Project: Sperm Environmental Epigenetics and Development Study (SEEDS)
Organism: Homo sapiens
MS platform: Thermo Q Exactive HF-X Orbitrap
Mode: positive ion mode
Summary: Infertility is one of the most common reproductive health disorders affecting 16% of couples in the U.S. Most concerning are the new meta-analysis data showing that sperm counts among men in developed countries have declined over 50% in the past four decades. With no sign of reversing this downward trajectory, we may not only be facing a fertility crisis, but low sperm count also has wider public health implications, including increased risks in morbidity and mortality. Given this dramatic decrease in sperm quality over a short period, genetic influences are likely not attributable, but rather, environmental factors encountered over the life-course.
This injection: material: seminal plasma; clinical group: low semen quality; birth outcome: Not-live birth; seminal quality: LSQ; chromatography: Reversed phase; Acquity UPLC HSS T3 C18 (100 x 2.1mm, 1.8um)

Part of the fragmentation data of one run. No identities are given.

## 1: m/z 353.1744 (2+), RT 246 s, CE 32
"mz","norm. int."
"83.4586","9.6"
"84.0808","33.0"
"84.7211","9.2"
"86.0965","100.0"
"88.0397","48.1"
"94.3515","9.5"
"105.1167","8.0"
"115.0505","9.8"
"115.9513","8.9"
"129.1022","66.8"
"132.1024","32.0"
"175.0724","24.3"
"203.0632","13.2"
"330.1722","11.8"
"372.1974","12.4"
"477.9182","11.3"
"574.2390","14.9"

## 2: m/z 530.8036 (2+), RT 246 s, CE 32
"mz","norm. int."
"84.0809","16.7"
"86.0964","35.4"
"87.0554","8.4"
"88.0392","10.3"
"110.0714","95.7"
"129.1023","36.2"
"141.1023","9.6"
"156.0770","55.1"
"156.1026","9.3"
"158.0925","8.5"
"183.1131","8.9"
"186.0870","8.2"
"201.1235","100.0"
"202.1267","6.9"
"216.1376","5.7"
"229.1184","15.1"
"249.0983","6.4"
"251.1496","5.9"
"266.1719","7.4"
"267.1067","6.7"
"343.1611","8.5"
"454.9246","9.3"
"492.6282","5.8"
"492.9561","7.2"
"499.2617","6.0"
"524.9612","8.3"
"525.2880","19.0"
"525.6218","8.2"
"532.8013","11.7"
"533.3035","5.7"
"589.3398","9.6"
"624.8675","11.4"
"625.3577","6.3"
"681.8831","30.0"
"682.3876","18.8"
"718.3998","5.5"

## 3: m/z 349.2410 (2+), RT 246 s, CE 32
"mz","norm. int."
"58.0655","9.7"
"69.0339","14.6"
"74.0601","9.8"
"84.0809","35.8"
"97.0282","8.4"
"98.0834","22.1"
"98.0965","50.0"
"110.0967","18.3"
"112.1123","18.4"
"158.0814","31.3"
"176.0922","79.3"
"205.1234","16.7"
"212.1543","37.3"
"212.6558","7.9"
"221.1557","61.0"
"259.7032","22.5"
"268.2141","8.7"
"273.2080","15.0"
"279.7114","18.4"
"280.2145","100.0"
"280.7171","27.2"
"286.2135","11.2"
"290.2097","9.2"
"295.2195","11.4"
"301.2186","13.3"
"317.2110","12.7"
"322.2227","13.7"
"331.2304","64.6"
"331.7341","16.9"
"340.2356","62.6"
"340.7366","19.2"
"390.2625","10.1"
"407.2912","8.6"
"459.3203","17.1"
"504.3783","40.3"
"505.3818","8.1"

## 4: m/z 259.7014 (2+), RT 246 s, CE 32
"mz","norm. int."
"58.0655","6.8"
"69.0697","1.5"
"70.0651","1.3"
"84.0809","21.1"
"98.0966","3.9"
"112.1123","32.9"
"113.1154","1.9"
"122.0973","1.3"
"129.1381","1.3"
"138.6259","3.8"
"148.1124","2.5"
"157.1192","2.9"
"164.1252","2.6"
"165.1394","1.2"
"166.1217","1.7"
"173.1308","2.1"
"183.9120","2.1"
"194.6518","3.8"
"205.1209","1.9"
"213.1617","11.2"
"213.6638","2.4"
"213.9225","1.6"
"222.1671","6.5"
"222.6697","1.7"
"227.9370","2.9"
"241.6906","2.6"
"242.1915","1.1"
"250.6963","37.1"
"250.7557","1.3"
"251.1988","11.2"
"259.7017","100.0"
"317.2096","1.4"
"389.2774","8.8"
"390.2724","2.7"
"407.2899","15.6"
"408.2931","3.6"

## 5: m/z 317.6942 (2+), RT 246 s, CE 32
"mz","norm. int."
"84.0809","36.7"
"85.0643","2.1"
"110.0714","12.7"
"130.0858","9.5"
"156.0771","10.3"
"220.1347","2.6"
"241.1086","2.3"
"246.1724","3.5"
"254.1693","4.3"
"255.1790","11.4"
"255.6781","4.0"
"263.1767","12.3"
"263.6741","4.9"
"264.1838","9.2"
"264.6862","4.1"
"272.1799","10.7"
"272.6811","2.9"
"277.1723","7.8"
"277.6750","4.5"
"285.6848","3.3"
"286.1783","34.5"
"286.6796","8.2"
"294.6927","4.8"
"295.1851","11.4"
"295.6883","5.2"
"308.6876","10.5"
"309.1949","1.8"
"317.6946","100.0"
"332.2211","8.0"
"350.2337","10.4"
"351.2308","2.6"
"434.2949","2.1"
"441.2885","2.5"
"459.2987","2.5"
"479.3126","8.4"
"505.2994","2.2"

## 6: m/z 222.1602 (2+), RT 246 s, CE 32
"mz","norm. int."
"58.0652","1.3"
"84.0805","1.7"
"85.0759","2.9"
"112.1121","11.3"
"129.1388","4.2"
"130.0656","2.2"
"144.0813","1.0"
"146.0604","1.1"
"158.0968","4.4"
"161.9612","1.3"
"188.0705","5.6"
"205.0378","1.1"
"207.0326","6.2"
"209.0101","2.3"
"213.1621","1.4"
"213.2080","1.1"
"213.6509","1.7"
"214.0848","2.1"
"222.1623","1.8"
"225.0431","100.0"
"227.0218","9.9"
"231.1132","5.0"

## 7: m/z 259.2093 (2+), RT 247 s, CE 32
"mz","norm. int."
"58.0654","17.4"
"64.9215","2.3"
"69.0697","2.5"
"84.0808","43.9"
"98.0960","8.0"
"110.0955","2.5"
"112.1121","73.9"
"122.0968","2.7"
"129.1030","2.5"
"129.1376","3.3"
"138.6256","10.2"
"148.1128","4.6"
"157.1170","5.6"
"164.1253","6.6"
"164.8992","6.2"
"166.1227","3.7"
"173.1309","6.9"
"178.1225","4.5"
"183.9111","3.0"
"194.6517","9.9"
"202.9133","5.6"
"205.1220","6.1"
"213.1624","23.5"
"218.8678","3.8"
"222.1684","16.7"
"227.9378","3.7"
"241.6906","8.3"
"250.6962","100.0"
"250.7569","3.7"
"251.1975","11.3"
"259.2090","24.6"
"317.2115","4.2"
"389.2807","20.5"
"390.2702","4.8"
"407.2913","39.9"
"460.3539","2.7"

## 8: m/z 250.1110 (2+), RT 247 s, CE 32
"mz","norm. int."
"69.0702","34.1"
"70.0291","16.8"
"84.0813","18.6"
"86.0966","93.9"
"88.0394","99.5"
"98.0243","13.4"
"110.0713","100.0"
"112.1130","18.0"
"132.1019","9.8"
"188.0942","18.2"
"190.0621","11.5"
"197.0984","22.8"
"197.5901","20.5"
"200.5862","14.0"
"218.0539","8.8"
"220.1004","20.8"
"225.0990","14.5"
"232.0779","11.2"
"235.0842","13.3"
"236.0677","18.1"
"253.0936","48.0"
"262.0937","11.1"
"263.0806","9.9"
"269.1614","24.6"
"287.0786","21.6"
"290.0911","11.8"
"305.0905","11.2"
"308.0981","40.3"
"315.0757","12.0"
"332.1019","17.3"
"333.0792","21.1"
"349.1500","11.5"
"366.1789","13.2"
"384.1911","19.7"
"389.2823","13.7"
"422.1626","19.7"

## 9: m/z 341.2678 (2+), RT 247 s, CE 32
"mz","norm. int."
"58.0654","9.0"
"69.1346","5.7"
"84.0811","24.1"
"86.0964","7.5"
"89.1446","5.1"
"98.0837","12.7"
"98.0965","8.6"
"110.0708","14.8"
"110.0966","4.6"
"112.1123","25.1"
"120.1035","4.8"
"129.1020","8.9"
"166.0497","74.5"
"176.0920","9.1"
"212.6547","6.4"
"240.1362","5.5"
"263.7018","9.3"
"272.7089","15.2"
"280.2127","6.7"
"280.7138","22.6"
"295.2165","6.1"
"304.2272","6.1"
"313.2060","5.1"
"319.6855","6.5"
"331.7310","8.2"
"332.7556","14.0"
"333.2555","6.5"
"341.2661","100.0"
"436.6156","4.5"
"508.3813","9.1"
"553.3918","14.3"
"624.4685","6.3"

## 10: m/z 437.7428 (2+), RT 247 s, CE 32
"mz","norm. int."
"70.0649","83.3"
"72.0809","17.3"
"77.8393","12.3"
"84.0805","30.8"
"110.0716","39.1"
"122.3287","14.9"
"127.0873","100.0"
"129.1026","43.7"
"155.0816","78.2"
"183.6811","13.8"
"244.1335","17.7"
"252.1343","23.6"
"264.0450","19.4"
"360.7038","28.5"
"443.2369","16.6"
"623.3455","29.5"
"720.3959","23.4"

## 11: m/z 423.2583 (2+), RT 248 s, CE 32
"mz","norm. int."
"60.0447","10.4"
"70.0653","100.0"
"72.0806","4.1"
"74.0600","8.4"
"84.0445","20.0"
"84.0809","53.8"
"86.0963","5.2"
"101.0714","11.3"
"102.0554","9.3"
"105.0660","16.8"
"110.0715","27.2"
"129.1024","68.9"
"130.0864","8.1"
"140.0715","8.4"
"147.1122","10.1"
"157.0965","11.1"
"168.0653","3.9"
"181.0609","6.5"
"185.0932","9.8"
"186.1248","5.2"
"203.1031","18.3"
"204.1359","12.8"
"216.0986","11.3"
"218.1497","4.1"
"225.0992","3.8"
"231.0977","8.0"
"240.1350","7.3"
"275.1723","9.7"
"374.2410","5.6"
"417.5344","4.4"
"417.8624","6.5"
"418.1938","4.1"
"423.2596","75.5"
"487.3289","6.6"
"586.2665","10.4"
"615.4193","10.0"

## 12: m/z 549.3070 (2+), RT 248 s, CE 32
"mz","norm. int."
"84.0442","13.9"
"84.0810","26.0"
"86.0963","18.3"
"101.0712","21.2"
"105.0654","9.4"
"110.0719","36.1"
"129.1024","35.2"
"156.0772","7.3"
"185.0932","6.6"
"187.1443","100.0"
"188.1474","10.6"
"201.1243","9.7"
"203.1013","8.8"
"215.1396","16.0"
"216.0989","6.6"
"221.1032","8.6"
"295.1353","6.5"
"449.5371","9.0"
"449.8694","6.8"
"465.5403","12.3"
"465.8746","10.8"
"471.5529","38.6"
"471.8816","30.1"
"472.2178","10.8"
"477.5551","5.7"
"477.8820","5.3"
"529.3105","5.4"
"534.2502","5.9"
"534.5996","7.3"
"549.3044","97.3"
"667.7870","6.6"
"673.8123","9.1"
"674.2977","7.1"
"688.8080","8.8"
"706.8385","20.5"
"707.3111","8.4"
